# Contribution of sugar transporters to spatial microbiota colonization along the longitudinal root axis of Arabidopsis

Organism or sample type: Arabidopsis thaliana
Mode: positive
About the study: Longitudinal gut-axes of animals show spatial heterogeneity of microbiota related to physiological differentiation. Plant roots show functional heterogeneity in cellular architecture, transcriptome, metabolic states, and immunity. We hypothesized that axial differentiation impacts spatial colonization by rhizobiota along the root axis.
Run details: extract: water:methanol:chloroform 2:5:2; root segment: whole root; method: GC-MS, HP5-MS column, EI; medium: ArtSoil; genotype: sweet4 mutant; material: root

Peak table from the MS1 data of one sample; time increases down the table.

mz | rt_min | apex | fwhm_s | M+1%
263.0 | 6.16 | 3.3e3 | 1 | -
187.0 | 6.16 | 3.1e3 | 2 | 20
265.0 | 6.16 | 2.8e3 | 1 | -
281.0 | 6.16 | 2.8e3 | 1 | 20
145.0 | 6.16 | 2.6e3 | 2 | -
256.0 | 6.16 | 1.6e3 | 2 | -
146.1 | 6.17 | 4.9e3 | 8 | -
88.0 | 6.19 | 1.1e4 | 2 | -
101.0 | 6.19 | 4.1e3 | 2 | -
102.0 | 6.19 | 4.0e3 | 2 | -
150.0 | 6.19 | 3.7e3 | 3 | -
129.0 | 6.19 | 3.3e3 | 3 | -
66.9 | 6.19 | 3.2e3 | 5 | -
84.0 | 6.19 | 2.9e3 | 2 | -
203.0 | 6.19 | 1.6e3 | 2 | -
175.0 | 6.19 | 1.4e3 | 2 | -
112.0 | 6.19 | 1.3e3 | 2 | -
85.1 | 6.19 | 8.1e3 | 2 | -
257.0 | 6.20 | 1.8e3 | 2 | -
151.0 | 6.20 | 1.7e3 | 2 | -
228.0 | 6.20 | 1.7e3 | 2 | -
128.1 | 6.23 | 4.9e3 | 2 | -
156.0 | 6.23 | 1.4e3 | 2 | -
146.1 | 6.25 | 5.1e3 | 6 | -
285.0 | 6.25 | 2.1e3 | 1 | 19
174.1 | 6.25 | 7.3e3 | 1 | -
221.0 | 6.27 | 3.6e3 | 1 | -
197.1 | 6.27 | 1.9e3 | 2 | -
251.0 | 6.27 | 1.7e3 | 2 | 26
83.0 | 6.28 | 1.9e3 | 2 | -
164.9 | 6.28 | 1.8e3 | 6 | 20
145.0 | 6.28 | 1.5e3 | 2 | -
175.0 | 6.28 | 1.3e3 | 4 | -
117.0 | 6.28 | 9.0e3 | 2 | -
129.0 | 6.28 | 3.5e3 | 1 | -
119.9 | 6.32 | 1.9e3 | 3 | -
192.0 | 6.33 | 2.7e3 | 2 | -
272.0 | 6.34 | 2.0e3 | 1 | 21
177.1 | 6.34 | 1.1e4 | 1 | 16
205.0 | 6.34 | 8.5e3 | 2 | 20
